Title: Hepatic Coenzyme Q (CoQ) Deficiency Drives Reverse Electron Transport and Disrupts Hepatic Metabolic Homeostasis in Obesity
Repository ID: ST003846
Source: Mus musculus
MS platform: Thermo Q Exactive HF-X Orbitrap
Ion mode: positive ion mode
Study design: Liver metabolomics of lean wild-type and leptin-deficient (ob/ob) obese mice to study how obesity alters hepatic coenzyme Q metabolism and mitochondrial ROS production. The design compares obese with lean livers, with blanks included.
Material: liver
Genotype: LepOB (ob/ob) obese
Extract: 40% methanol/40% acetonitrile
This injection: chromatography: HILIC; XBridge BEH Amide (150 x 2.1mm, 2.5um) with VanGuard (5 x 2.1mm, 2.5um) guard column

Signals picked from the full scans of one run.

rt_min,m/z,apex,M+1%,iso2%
5.22,283.175,2.1e6,13,2
5.22,300.202,2.0e6,13,1
5.22,344.228,1.5e6,14,2
5.22,160.037,8.7e5,-,-
5.22,165.051,2.9e5,7,-
5.22,143.995,2.3e5,-,-
5.22,432.280,2.0e5,-,-
5.24,261.131,7.1e6,11,1
5.24,181.029,4.3e6,-,-
5.24,182.081,3.5e5,9,-
5.24,256.965,2.2e5,8,-
5.26,157.975,2.4e5,-,-
5.28,204.123,5.4e7,10,1
5.28,226.105,2.4e6,9,-
5.28,180.979,2.0e6,4,1
5.28,262.982,1.4e6,7,2
5.28,200.023,1.3e6,-,-
5.28,167.032,6.8e5,-,-
5.28,186.996,5.4e5,8,-
5.28,198.989,3.1e5,4,-
5.28,145.050,3.1e5,-,-
5.28,297.991,3.0e5,9,-
5.28,344.985,2.9e5,9,-
5.28,220.971,2.4e5,-,-
5.28,118.087,2.3e5,-,-
5.28,205.121,2.0e5,-,-
5.30,217.105,7.8e6,8,1
5.30,104.993,1.7e6,-,-
5.30,98.976,1.6e6,2,-
5.30,222.005,3.9e5,7,-
5.30,338.968,3.1e5,12,-
5.30,138.968,2.0e5,-,-
5.33,233.915,4.0e5,-,-
5.33,235.913,3.4e5,6,22
5.33,186.009,3.2e5,-,-
5.35,173.079,2.1e6,6,1
5.37,104.071,1.3e6,4,-
5.37,184.090,6.8e5,10,-
5.37,130.086,4.5e5,-,-
5.37,141.066,3.7e5,7,-
5.40,162.050,2.2e5,-,-
5.42,118.087,2.5e6,5,2
5.42,72.081,7.6e5,4,-
5.44,205.068,5.8e5,6,-
5.46,144.982,6.3e6,4,-
5.46,121.966,4.5e5,-,-
5.46,211.069,3.4e5,-,-
5.46,123.965,2.1e5,-,-
5.53,137.071,4.8e6,7,-
5.53,248.149,4.0e6,12,1
5.53,279.039,1.4e6,8,-
5.53,179.035,8.0e5,4,46
5.53,383.116,6.2e5,13,3
5.53,158.997,4.0e5,5,-
5.55,203.053,2.1e7,7,1
5.55,120.102,2.9e6,5,-
5.55,399.081,4.4e5,11,-
5.55,290.076,3.7e5,20,-
5.55,459.102,2.8e5,16,-
5.55,102.092,2.6e5,-,-
5.55,219.027,2.3e5,10,-
5.55,339.060,2.2e5,13,-
5.55,219.018,2.0e5,-,-
5.57,103.956,1.1e6,2,47
5.57,162.009,3.4e5,5,-
5.57,301.021,2.8e5,10,-
5.59,146.980,2.9e6,-,-
5.59,413.138,9.6e5,18,4
5.59,74.097,2.1e5,-,-
5.62,88.076,3.1e5,-,-
5.62,106.087,2.7e5,-,-
5.64,116.071,2.6e6,5,-
5.64,204.134,2.5e5,8,-
5.66,218.034,2.4e5,-,-
5.68,252.078,8.9e5,8,-
5.68,268.052,2.3e5,-,-
5.71,230.096,2.7e6,10,4
5.71,199.001,3.2e5,-,-
5.71,186.106,2.8e5,-,-
5.73,198.989,4.0e5,-,-
5.73,182.032,2.6e5,-,-
5.75,158.013,1.7e6,4,-
5.75,186.996,4.7e5,-,-
5.77,128.954,9.9e5,1,-
5.77,220.971,2.4e5,4,8
5.79,144.982,4.9e6,4,46
5.79,103.956,8.0e5,-,-
5.79,121.966,4.8e5,-,-
5.79,105.954,4.1e5,-,-
5.79,233.915,3.6e5,-,-
5.79,235.913,3.2e5,-,-
5.79,186.009,3.1e5,-,-
5.79,123.965,2.1e5,-,-
5.84,245.107,2.0e6,8,4
5.84,144.928,7.1e5,-,-
5.84,179.035,4.0e5,-,-
5.84,184.090,2.3e5,-,-
5.86,283.063,1.8e7,9,6
5.86,278.956,4.2e5,-,-
5.88,218.943,3.3e6,4,14
5.88,321.131,2.6e6,12,1
5.88,294.929,1.3e6,7,14
5.88,365.157,9.6e5,15,6
5.88,274.910,4.0e5,-,-
5.88,409.184,2.9e5,17,9
5.88,356.855,2.4e5,-,-
5.90,136.940,4.8e7,2,16
5.90,234.917,2.5e7,4,22
5.90,332.894,1.8e7,6,29
5.90,176.875,7.7e6,1,22
5.90,528.848,3.1e6,12,41
5.90,316.920,3.1e6,6,20
5.90,430.871,2.6e6,-,-
5.90,94.930,2.4e6,-,-
5.90,626.825,2.3e6,-,-
5.90,414.897,1.3e6,8,27
5.90,290.884,1.3e6,-,-
5.90,392.906,1.1e6,8,20
5.90,628.823,1.1e6,-,-
5.90,432.869,8.6e5,-,-
5.90,512.875,8.3e5,10,33
5.90,372.829,8.0e5,-,-
5.90,610.852,6.0e5,-,-
5.90,192.907,5.5e5,-,-
5.90,470.807,5.5e5,-,-
5.90,336.890,5.4e5,-,-
5.90,238.913,3.9e5,-,-
5.90,292.882,3.6e5,-,-
5.90,666.761,3.5e5,-,-
5.90,96.928,3.5e5,-,-
5.90,140.936,3.1e5,-,-
5.90,568.784,2.9e5,-,-
5.90,374.828,2.9e5,-,-
5.90,490.884,2.8e5,14,36
5.90,612.849,2.8e5,-,-
5.90,472.805,2.1e5,-,-
5.90,486.838,2.0e5,-,-
5.90,588.861,2.0e5,-,-
5.92,96.926,2.6e5,-,-
5.95,84.912,6.5e5,-,-
5.95,196.953,5.4e5,-,-
5.95,300.946,5.1e5,5,-
5.95,86.909,2.9e5,-,-
5.95,198.053,2.3e5,-,-
5.95,350.896,2.2e5,-,-
5.97,233.079,5.7e6,9,8
5.97,277.105,5.1e6,11,7
5.97,189.053,1.8e6,6,7
5.97,160.902,1.6e6,1,13
5.97,120.967,5.8e5,-,-
5.97,114.032,4.4e5,-,-
5.97,376.933,3.1e5,-,-
5.99,179.035,5.3e6,-,-
5.99,181.033,2.3e6,-,-
5.99,162.009,8.6e5,4,45
5.99,202.969,3.6e5,5,7
5.99,269.966,2.2e5,-,-
5.99,78.956,2.1e5,-,-
5.99,196.051,2.0e5,-,-
6.01,76.076,2.1e6,3,-
6.01,151.144,1.1e6,-,-
6.01,144.928,7.1e5,-,-
6.01,278.956,5.7e5,6,-
6.01,267.968,2.4e5,-,-
6.01,98.058,2.2e5,-,-
6.06,129.066,3.3e5,-,-
6.08,158.013,1.4e6,-,-
6.10,123.965,3.5e5,-,-
6.12,121.966,7.5e5,-,-
6.15,133.086,2.4e5,8,-
6.15,218.034,2.1e5,7,-
6.17,181.029,3.4e6,-,-
6.17,200.023,1.1e6,-,-
6.17,233.915,7.5e5,-,-
6.17,186.009,6.2e5,6,43
6.17,110.027,3.6e5,-,-
6.17,388.254,2.4e5,-,-
6.19,283.175,9.6e5,13,-
6.19,300.202,8.4e5,13,-
6.19,344.228,5.9e5,14,-
6.19,256.175,3.6e5,-,-
6.19,199.001,2.9e5,-,-
6.22,132.077,1.2e7,5,-
6.22,239.149,2.7e6,11,1
6.22,195.123,2.7e6,8,1
6.22,235.913,6.1e5,-,-
6.22,151.097,4.8e5,8,-
6.22,90.056,4.7e5,-,-
6.22,170.033,3.3e5,-,-
6.22,133.086,2.6e5,7,-
6.22,89.060,2.5e5,-,-
6.22,154.059,2.1e5,-,-
6.22,136.048,2.0e5,-,-
6.24,144.982,9.4e6,4,45
6.24,103.956,1.7e6,-,-
6.24,105.954,8.2e5,-,-
6.24,104.071,2.5e5,-,-
6.26,198.989,3.3e5,-,-
6.30,104.993,2.8e7,2,-
6.30,268.999,2.6e7,7,1
